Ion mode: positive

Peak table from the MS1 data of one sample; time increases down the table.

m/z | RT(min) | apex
509.479 | 15.53 | 2.4e1
649.650 | 15.53 | 2.0e1
570.466 | 15.53 | 1.8e1
645.623 | 15.53 | 1.6e1
574.524 | 15.54 | 3.9e1
494.464 | 15.54 | 2.5e1
103.958 | 15.54 | 2.2e1
707.706 | 15.54 | 1.1e1
566.561 | 15.55 | 5.6e1
540.543 | 15.55 | 4.4e1
658.616 | 15.55 | 2.8e1
165.987 | 15.55 | 2.8e1
575.519 | 15.55 | 2.4e1
102.125 | 15.55 | 1.6e1
167.988 | 15.55 | 1.6e1
117.956 | 15.55 | 9.1e0
145.956 | 15.56 | 4.3e1
165.991 | 15.56 | 4.2e1
496.480 | 15.56 | 3.6e1
664.667 | 15.56 | 3.2e1
600.549 | 15.56 | 2.7e1
512.519 | 15.56 | 2.6e1
619.441 | 15.56 | 1.1e1
668.568 | 15.56 | 1.0e1
113.517 | 15.56 | 1.0e1
554.549 | 15.57 | 4.8e1
510.494 | 15.57 | 3.8e1
652.657 | 15.57 | 2.9e1
617.568 | 15.57 | 2.3e1
547.491 | 15.57 | 1.8e1
606.586 | 15.58 | 5.4e1
604.562 | 15.58 | 4.7e1
590.557 | 15.58 | 4.5e1
534.491 | 15.58 | 3.9e1
548.509 | 15.58 | 3.9e1
678.657 | 15.58 | 3.4e1
644.599 | 15.58 | 3.4e1
142.991 | 15.58 | 3.1e1
563.541 | 15.58 | 2.1e1
552.537 | 15.58 | 5.8e1
576.532 | 15.58 | 5.4e1
596.599 | 15.58 | 4.1e1
614.542 | 15.58 | 3.9e1
565.552 | 15.58 | 3.1e1
575.530 | 15.58 | 2.6e1
619.577 | 15.58 | 2.4e1
598.605 | 15.58 | 2.2e1
706.700 | 15.58 | 1.9e1
629.567 | 15.58 | 1.9e1
665.667 | 15.58 | 1.7e1
578.552 | 15.59 | 6.0e1
634.611 | 15.59 | 4.4e1
616.568 | 15.59 | 4.2e1
567.561 | 15.59 | 3.3e1
626.656 | 15.59 | 2.5e1
504.443 | 15.59 | 1.4e1
453.782 | 15.60 | 2.8e1
605.571 | 15.60 | 2.7e1
927.238 | 15.60 | 2.2e1
522.505 | 15.61 | 4.3e1
637.622 | 15.61 | 2.9e1
146.977 | 15.61 | 2.8e1
644.611 | 15.61 | 2.5e1
603.553 | 15.61 | 2.3e1
668.676 | 15.61 | 1.6e1
244.892 | 15.61 | 1.3e1
530.470 | 15.61 | 1.3e1
102.127 | 15.61 | 1.2e1
531.261 | 15.61 | 1.1e1
548.515 | 15.62 | 3.7e1
508.478 | 15.62 | 3.5e1
245.880 | 15.62 | 3.3e1
521.480 | 15.62 | 1.9e1
509.478 | 15.62 | 1.9e1
401.287 | 15.62 | 1.5e1
604.572 | 15.63 | 4.9e1
524.511 | 15.63 | 4.9e1
526.525 | 15.63 | 4.7e1
223.990 | 15.63 | 3.3e1
563.521 | 15.63 | 3.1e1
511.507 | 15.63 | 1.9e1
500.515 | 15.63 | 1.7e1
570.470 | 15.63 | 1.6e1
724.645 | 15.63 | 1.3e1
632.602 | 15.64 | 4.8e1
617.415 | 15.64 | 4.5e1
495.461 | 15.64 | 2.1e1
574.536 | 15.64 | 4.2e1
565.537 | 15.64 | 3.7e1
630.584 | 15.64 | 3.7e1
621.596 | 15.64 | 3.4e1
496.479 | 15.64 | 3.2e1
649.636 | 15.64 | 2.8e1
591.571 | 15.64 | 2.6e1
645.610 | 15.64 | 2.1e1
533.469 | 15.64 | 1.7e1
693.700 | 15.64 | 1.6e1
217.101 | 15.64 | 1.2e1
101.967 | 15.64 | 1.1e1
554.549 | 15.65 | 4.5e1
600.410 | 15.65 | 4.4e1
313.259 | 15.65 | 4.1e1
676.641 | 15.65 | 2.9e1
628.572 | 15.65 | 2.5e1
606.582 | 15.66 | 5.5e1
608.599 | 15.66 | 5.2e1
633.604 | 15.66 | 2.7e1
453.774 | 15.66 | 2.7e1
172.989 | 15.66 | 1.0e1
614.446 | 15.66 | 1.0e1
110.015 | 15.66 | 9.1e0
577.546 | 15.67 | 2.8e1
413.287 | 15.67 | 2.0e1
588.540 | 15.68 | 4.1e1
635.628 | 15.68 | 2.9e1
506.471 | 15.68 | 2.2e1
357.259 | 15.68 | 2.1e1
102.133 | 15.68 | 1.4e1
602.556 | 15.69 | 4.5e1
482.462 | 15.69 | 3.1e1
520.480 | 15.69 | 3.0e1
681.668 | 15.69 | 1.8e1
117.958 | 15.69 | 1.3e1
698.637 | 15.69 | 1.3e1
182.963 | 15.69 | 4.6e1
638.642 | 15.69 | 4.2e1
674.642 | 15.69 | 3.1e1
651.658 | 15.69 | 3.0e1
593.572 | 15.69 | 2.8e1
686.651 | 15.69 | 2.6e1
284.906 | 15.69 | 2.6e1
537.509 | 15.69 | 2.6e1
704.685 | 15.69 | 1.9e1
637.382 | 15.69 | 1.6e1
622.609 | 15.70 | 5.5e1
624.625 | 15.70 | 3.9e1
186.983 | 15.70 | 3.8e1
637.635 | 15.70 | 3.6e1
546.504 | 15.70 | 3.2e1
552.549 | 15.71 | 6.0e1
577.533 | 15.71 | 3.2e1
706.714 | 15.71 | 2.2e1
429.395 | 15.72 | 3.1e1
690.669 | 15.72 | 3.1e1
525.509 | 15.72 | 2.9e1
567.556 | 15.72 | 2.9e1
100.959 | 15.72 | 1.4e1
544.465 | 15.72 | 1.3e1
586.527 | 15.73 | 3.1e1
494.469 | 15.73 | 2.2e1
495.470 | 15.73 | 1.6e1
112.084 | 15.73 | 1.3e1
594.595 | 15.74 | 5.8e1
680.681 | 15.74 | 2.9e1
337.275 | 15.74 | 1.7e1
717.683 | 15.74 | 1.4e1
146.982 | 15.75 | 3.6e1
589.536 | 15.75 | 3.0e1
165.988 | 15.75 | 1.9e1
669.582 | 15.75 | 1.7e1
581.583 | 15.75 | 3.4e1
609.604 | 15.75 | 3.2e1
660.623 | 15.75 | 2.9e1
927.221 | 15.75 | 2.0e1
217.103 | 15.75 | 1.4e1
532.473 | 15.76 | 3.6e1
112.088 | 15.76 | 2.1e1
616.570 | 15.77 | 5.1e1
610.611 | 15.77 | 4.7e1
524.511 | 15.77 | 4.4e1
591.558 | 15.77 | 4.3e1
664.640 | 15.77 | 3.2e1
535.495 | 15.77 | 2.5e1
663.649 | 15.77 | 2.4e1
142.995 | 15.77 | 2.0e1
689.643 | 15.77 | 2.0e1
665.663 | 15.77 | 1.7e1
357.269 | 15.77 | 1.6e1
590.552 | 15.78 | 5.8e1
661.620 | 15.78 | 2.5e1
480.460 | 15.78 | 2.1e1
415.290 | 15.78 | 1.4e1
687.656 | 15.78 | 1.2e1
327.229 | 15.78 | 1.1e1
568.566 | 15.79 | 5.8e1
550.531 | 15.79 | 5.6e1
630.580 | 15.79 | 3.7e1
115.964 | 15.79 | 1.8e1
138.978 | 15.79 | 1.7e1
636.631 | 15.80 | 6.0e1
624.626 | 15.80 | 4.4e1
555.566 | 15.80 | 2.5e1
710.661 | 15.80 | 1.4e1
510.495 | 15.80 | 4.7e1
548.503 | 15.80 | 4.6e1
650.634 | 15.80 | 4.5e1
646.613 | 15.80 | 4.3e1
186.980 | 15.80 | 4.2e1
656.606 | 15.80 | 2.7e1
561.491 | 15.80 | 2.5e1
677.657 | 15.80 | 2.2e1
141.981 | 15.81 | 5.6e1
562.524 | 15.81 | 5.2e1
407.333 | 15.81 | 3.7e1
445.304 | 15.81 | 1.8e1
679.663 | 15.81 | 1.8e1
453.783 | 15.81 | 1.7e1
149.016 | 15.81 | 1.0e1
593.562 | 15.82 | 4.0e1
526.532 | 15.82 | 3.7e1
498.496 | 15.82 | 3.0e1
587.537 | 15.82 | 1.9e1
730.713 | 15.82 | 1.2e1
619.443 | 15.82 | 1.2e1
602.560 | 15.83 | 4.5e1
574.524 | 15.83 | 4.5e1
100.010 | 15.83 | 2.9e1
732.735 | 15.83 | 2.1e1
716.192 | 15.83 | 1.2e1
397.210 | 15.84 | 5.1e1
567.561 | 15.84 | 4.5e1
581.558 | 15.84 | 3.5e1
690.662 | 15.84 | 3.2e1
645.599 | 15.84 | 2.9e1
519.465 | 15.84 | 1.5e1
575.403 | 15.84 | 1.2e1
114.014 | 15.84 | 7.9e0
568.571 | 15.85 | 5.4e1
650.646 | 15.85 | 4.9e1
534.488 | 15.85 | 3.3e1
546.489 | 15.85 | 3.3e1
674.647 | 15.85 | 3.2e1
637.630 | 15.85 | 3.1e1
633.588 | 15.85 | 3.1e1
506.472 | 15.85 | 2.5e1
928.250 | 15.85 | 1.5e1
399.308 | 15.85 | 1.4e1
660.625 | 15.86 | 4.4e1
670.620 | 15.86 | 2.9e1
676.666 | 15.86 | 3.9e1
664.645 | 15.86 | 3.7e1
537.509 | 15.86 | 3.1e1
706.690 | 15.86 | 2.6e1
698.649 | 15.86 | 2.1e1
101.010 | 15.86 | 1.8e1
530.452 | 15.86 | 1.7e1
545.464 | 15.86 | 1.4e1
622.617 | 15.87 | 5.5e1
588.545 | 15.87 | 5.1e1
642.580 | 15.87 | 4.0e1
633.596 | 15.87 | 3.7e1
678.675 | 15.87 | 3.3e1
407.324 | 15.87 | 2.6e1
513.504 | 15.87 | 1.6e1
705.680 | 15.87 | 1.5e1
182.963 | 15.88 | 3.6e1
662.649 | 15.89 | 4.8e1
141.986 | 15.89 | 4.7e1
635.604 | 15.89 | 3.0e1
142.993 | 15.89 | 1.8e1
618.584 | 15.90 | 4.9e1
628.563 | 15.90 | 3.4e1
100.012 | 15.90 | 2.6e1
637.397 | 15.90 | 1.5e1
140.995 | 15.91 | 4.9e1
579.555 | 15.91 | 4.2e1
672.626 | 15.91 | 3.0e1
647.614 | 15.91 | 3.0e1
569.586 | 15.91 | 2.8e1
665.649 | 15.91 | 2.5e1
509.474 | 15.91 | 2.0e1
453.783 | 15.91 | 1.5e1
165.988 | 15.91 | 1.3e1
337.297 | 15.91 | 8.1e0
540.537 | 15.91 | 5.6e1
616.575 | 15.91 | 4.7e1
591.550 | 15.91 | 4.2e1
652.652 | 15.91 | 3.8e1
555.561 | 15.91 | 3.0e1
113.013 | 15.91 | 2.5e1
600.413 | 15.91 | 1.9e1
861.465 | 15.91 | 1.1e1
609.602 | 15.92 | 4.4e1
659.598 | 15.92 | 2.4e1
395.219 | 15.92 | 2.3e1
927.225 | 15.92 | 2.2e1
596.590 | 15.93 | 4.9e1
605.564 | 15.93 | 3.8e1
560.501 | 15.93 | 3.5e1
223.987 | 15.93 | 2.8e1
687.653 | 15.93 | 1.5e1
495.453 | 15.93 | 1.4e1
634.610 | 15.94 | 5.5e1
574.517 | 15.94 | 4.8e1
700.653 | 15.94 | 3.0e1
336.308 | 15.94 | 1.3e1
149.023 | 15.94 | 1.1e1
576.541 | 15.95 | 5.6e1
638.639 | 15.95 | 5.2e1
631.579 | 15.95 | 3.2e1
575.528 | 15.95 | 3.0e1
553.533 | 15.95 | 2.9e1
718.715 | 15.95 | 2.5e1
170.095 | 15.95 | 1.1e1
536.505 | 15.96 | 4.9e1
145.959 | 15.96 | 3.6e1
593.575 | 15.96 | 3.6e1
560.515 | 15.96 | 3.6e1
617.571 | 15.96 | 2.8e1
673.635 | 15.96 | 2.0e1
112.086 | 15.96 | 1.9e1
644.593 | 15.97 | 3.9e1
563.512 | 15.97 | 3.4e1
496.483 | 15.97 | 3.0e1
145.954 | 15.97 | 2.5e1
691.672 | 15.97 | 2.4e1
506.461 | 15.97 | 2.4e1
547.492 | 15.97 | 2.1e1
653.564 | 15.97 | 1.9e1
511.489 | 15.97 | 1.7e1
692.675 | 15.97 | 3.9e1
600.537 | 15.97 | 3.1e1
569.572 | 15.97 | 2.6e1
380.334 | 15.97 | 1.4e1
453.776 | 15.97 | 1.3e1
653.678 | 15.97 | 1.3e1
565.547 | 15.98 | 4.3e1
579.556 | 15.98 | 4.2e1
524.501 | 15.98 | 4.1e1
642.594 | 15.98 | 3.9e1
591.556 | 15.98 | 3.8e1
556.571 | 15.98 | 3.1e1
647.629 | 15.98 | 2.8e1
528.542 | 15.98 | 2.4e1
514.513 | 15.98 | 1.6e1
526.414 | 15.98 | 1.4e1
636.635 | 15.99 | 5.7e1
584.587 | 15.99 | 3.3e1
645.590 | 15.99 | 2.9e1
927.241 | 15.99 | 2.5e1
521.476 | 15.99 | 2.0e1
484.479 | 15.99 | 1.5e1
472.478 | 15.99 | 1.5e1
526.532 | 16.00 | 4.1e1
522.499 | 16.00 | 3.8e1
937.572 | 16.00 | 3.3e1
813.495 | 16.00 | 2.9e1
601.546 | 16.00 | 2.7e1
535.494 | 16.00 | 2.2e1
228.195 | 16.00 | 1.6e1
582.581 | 16.01 | 5.4e1
577.545 | 16.01 | 3.7e1
663.649 | 16.01 | 3.1e1
399.307 | 16.01 | 2.3e1
102.131 | 16.01 | 1.9e1
497.469 | 16.01 | 1.8e1
650.637 | 16.02 | 4.8e1
635.612 | 16.02 | 3.8e1
182.190 | 16.02 | 3.6e1
339.338 | 16.02 | 2.8e1
663.446 | 16.02 | 1.8e1
687.564 | 16.02 | 1.5e1
500.503 | 16.02 | 1.2e1
650.646 | 16.02 | 6.0e1
624.630 | 16.02 | 5.0e1
588.533 | 16.02 | 4.6e1
631.574 | 16.02 | 3.7e1
647.603 | 16.02 | 3.5e1
182.962 | 16.02 | 3.2e1
629.566 | 16.02 | 2.4e1
544.467 | 16.02 | 1.7e1
617.414 | 16.03 | 5.5e1
676.660 | 16.03 | 3.9e1
690.670 | 16.03 | 3.3e1
633.399 | 16.03 | 3.1e1
587.511 | 16.03 | 2.3e1
706.699 | 16.03 | 2.3e1
684.610 | 16.03 | 2.1e1
649.399 | 16.03 | 2.0e1
486.493 | 16.03 | 1.2e1
599.407 | 16.04 | 5.8e1
658.602 | 16.04 | 4.0e1
637.626 | 16.04 | 3.7e1
642.582 | 16.04 | 3.0e1
575.518 | 16.04 | 2.6e1
673.622 | 16.04 | 2.5e1
494.458 | 16.04 | 2.5e1
441.326 | 16.04 | 2.3e1
223.990 | 16.04 | 2.3e1
482.466 | 16.04 | 2.1e1
533.473 | 16.04 | 1.9e1
682.588 | 16.04 | 1.4e1
391.293 | 16.04 | 1.3e1
618.580 | 16.05 | 5.7e1
406.332 | 16.05 | 5.5e1
589.536 | 16.05 | 3.5e1
146.980 | 16.05 | 3.4e1
535.485 | 16.05 | 2.3e1
112.088 | 16.05 | 2.0e1
668.599 | 16.06 | 2.8e1
